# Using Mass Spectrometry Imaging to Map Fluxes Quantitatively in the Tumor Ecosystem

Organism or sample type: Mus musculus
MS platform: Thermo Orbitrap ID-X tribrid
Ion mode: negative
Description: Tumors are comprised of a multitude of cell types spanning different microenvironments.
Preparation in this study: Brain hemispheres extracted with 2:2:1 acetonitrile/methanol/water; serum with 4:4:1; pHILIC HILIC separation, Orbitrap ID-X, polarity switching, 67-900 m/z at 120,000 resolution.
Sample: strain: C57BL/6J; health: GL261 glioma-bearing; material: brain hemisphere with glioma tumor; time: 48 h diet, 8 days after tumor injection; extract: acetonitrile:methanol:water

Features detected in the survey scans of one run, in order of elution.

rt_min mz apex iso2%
13.83 272.892 4.9e3 -
13.83 134.047 4.5e3 -
13.83 372.807 4.0e3 -
13.83 130.087 3.9e3 -
13.83 121.041 3.5e3 -
13.83 142.051 2.4e3 -
13.83 78.961 2.1e3 -
13.83 179.056 1.9e3 -
13.83 120.972 1.8e3 -
13.86 76.970 3.6e4 -
13.86 86.975 1.6e4 -
13.86 89.024 8.5e3 -
13.86 426.833 6.3e3 -
13.86 107.934 5.8e3 -
13.86 125.900 5.7e3 -
13.86 464.789 4.4e3 -
13.86 121.029 3.5e3 -
13.86 502.744 1.8e3 -
13.86 77.970 1.8e3 -
13.89 182.931 1.1e4 -
13.89 90.028 8.4e3 -
13.89 173.495 5.1e3 -
13.89 448.815 4.7e3 -
13.89 90.971 4.6e3 -
13.89 102.056 2.9e3 -
13.89 74.025 2.3e3 -
13.89 97.041 2.2e3 -
13.89 94.001 2.1e3 -
13.89 272.880 2.0e3 -
13.89 624.778 1.9e3 -
13.93 388.877 8.0e3 -
13.93 133.014 7.1e3 -
13.93 87.009 5.8e3 -
13.93 80.965 2.7e3 -
13.93 116.072 2.2e3 -
13.93 252.905 2.2e3 -
13.93 111.020 1.7e3 -
13.96 103.039 3.2e4 -
13.96 92.022 8.6e3 -
13.96 410.859 8.1e3 -
13.96 93.019 6.1e3 -
13.96 274.887 4.1e3 -
13.96 432.840 3.7e3 -
13.96 564.840 3.3e3 -
13.96 74.991 2.5e3 -
13.96 216.921 2.4e3 -
13.96 452.815 2.0e3 -
13.96 608.804 1.8e3 -
14.00 92.035 3.8e4 -
14.00 104.043 1.4e4 -
14.00 194.906 8.1e3 -
14.00 95.980 8.0e3 -
14.00 94.990 5.7e3 -
14.00 157.123 4.8e3 -
14.00 85.030 4.1e3 -
14.00 586.822 3.0e3 -
14.00 234.919 2.2e3 -
14.00 82.030 2.1e3 -
14.00 87.003 1.8e3 -
14.03 94.993 1.9e4 -
14.03 116.928 7.2e3 -
14.03 166.054 6.1e3 -
14.03 148.040 3.1e3 -
14.03 200.953 1.9e3 -
14.06 179.056 2.2e3 -
14.10 87.009 5.2e3 -
14.10 138.935 4.0e3 -
14.10 158.950 3.7e3 -
14.10 96.970 2.7e3 -
14.10 154.947 2.1e3 -
14.13 83.025 7.1e3 -
14.13 144.975 6.4e3 -
14.13 91.040 4.0e3 -
14.13 88.988 2.4e3 -
14.16 76.970 3.5e4 -
14.16 166.957 3.4e3 -
14.16 75.009 3.3e3 -
14.16 162.982 2.1e3 -
14.16 122.967 1.9e3 -
14.20 87.009 5.7e3 -
14.20 96.009 2.5e3 -
14.20 116.035 2.1e3 -
14.20 127.897 1.9e3 -
14.23 191.020 1.3e4 -
14.23 93.000 5.0e3 -
14.23 172.958 2.7e3 -
14.23 114.936 1.8e3 -
14.26 234.936 3.5e4 -
14.26 88.040 6.6e3 -
14.26 173.496 4.8e3 -
14.26 121.029 3.4e3 -
14.26 96.970 2.6e3 -
14.26 80.965 2.5e3 -
14.26 118.009 2.0e3 -
14.29 94.993 2.7e4 -
14.29 194.906 7.8e3 -
14.33 93.019 6.0e3 -
14.33 98.025 5.1e3 -
14.33 134.047 4.7e3 -
14.33 92.025 4.3e3 -
14.33 158.950 3.3e3 -
14.33 87.045 1.9e3 -
14.33 351.924 1.9e3 -
14.36 102.056 2.7e3 -
14.36 216.934 2.0e3 -
14.39 87.009 5.0e3 -
14.39 75.009 3.1e3 -
14.39 127.897 1.8e3 -
14.46 89.024 1.4e4 -
14.46 234.920 5.5e3 -
14.46 216.922 3.7e3 -
14.46 234.932 2.4e3 -
14.46 117.929 1.9e3 -
14.49 92.034 3.8e4 -
14.49 120.972 3.2e3 -
14.49 74.025 2.8e3 -
14.49 111.020 2.2e3 -
14.49 94.001 1.8e3 -
14.53 87.009 5.9e3 -
14.53 83.025 5.5e3 -
14.53 154.960 3.6e3 -
14.53 96.960 2.6e3 -
14.53 105.044 2.2e3 -
14.56 95.980 7.0e3 -
14.56 115.040 2.2e3 -
14.56 99.926 2.1e3 -
14.56 87.045 2.1e3 -
14.56 162.982 2.0e3 -
14.56 179.056 1.9e3 -
14.59 94.993 3.2e4 -
14.59 118.009 2.5e3 -
14.59 116.035 2.2e3 -
14.59 86.025 1.8e3 -
14.63 374.879 1.2e4 -
14.63 91.031 7.1e3 -
14.63 99.020 3.9e3 -
14.63 75.009 3.6e3 -
14.63 418.843 2.3e3 -
14.63 172.970 2.1e3 -
14.66 92.034 3.8e4 -
14.66 93.019 6.1e3 -
14.66 96.977 5.2e3 -
14.66 115.040 1.9e3 -
14.69 245.879 6.5e3 -
14.69 85.030 4.6e3 -
14.69 91.040 4.4e3 -
14.69 172.958 4.2e3 -
14.69 195.906 4.1e3 -
14.69 154.947 3.7e3 -
14.69 114.934 3.5e3 -
14.69 272.883 2.9e3 -
14.69 179.056 2.0e3 -
14.72 130.087 3.6e3 -
14.72 102.056 2.5e3 -
14.72 74.994 2.0e3 -
14.76 76.970 3.4e4 -
14.76 87.009 5.2e3 -
14.76 158.950 3.4e3 -
14.76 80.965 2.7e3 -
14.76 162.982 2.1e3 -
14.79 133.014 5.6e3 -
14.79 107.934 4.4e3 -
14.79 572.824 3.2e3 -
14.79 116.072 2.4e3 -
14.79 142.051 2.1e3 -
14.79 570.833 2.0e3 -
14.79 93.009 2.0e3 -
14.82 144.975 6.4e3 -
14.82 96.960 2.5e3 -
14.82 117.019 2.4e3 -
14.86 157.123 6.0e3 -
14.86 114.936 2.1e3 -
14.86 116.035 2.0e3 -
14.89 176.961 6.5e3 -
14.89 125.900 5.2e3 -
14.89 154.960 3.0e3 -
14.89 127.897 2.3e3 -
14.89 109.041 1.8e3 -
14.92 93.009 2.4e3 -
14.92 82.030 2.0e3 -
14.95 92.034 6.3e3 -
14.95 80.965 3.1e3 -
14.95 100.040 2.3e3 -
14.95 129.056 1.8e3 -
14.99 144.975 5.9e3 -
14.99 135.045 2.6e3 -
14.99 120.972 2.6e3 -
14.99 215.937 1.8e3 -
15.02 76.970 3.4e4 -
15.02 83.025 7.6e3 -
15.02 107.934 6.1e3 -
15.02 74.991 2.5e3 -
15.02 127.897 1.8e3 -
15.02 111.020 1.7e3 -
15.05 96.960 3.7e3 -
15.05 118.009 2.5e3 -
15.09 92.034 3.5e4 -
15.09 75.962 3.4e3 -
15.09 216.922 2.6e3 -
15.09 116.035 2.5e3 -
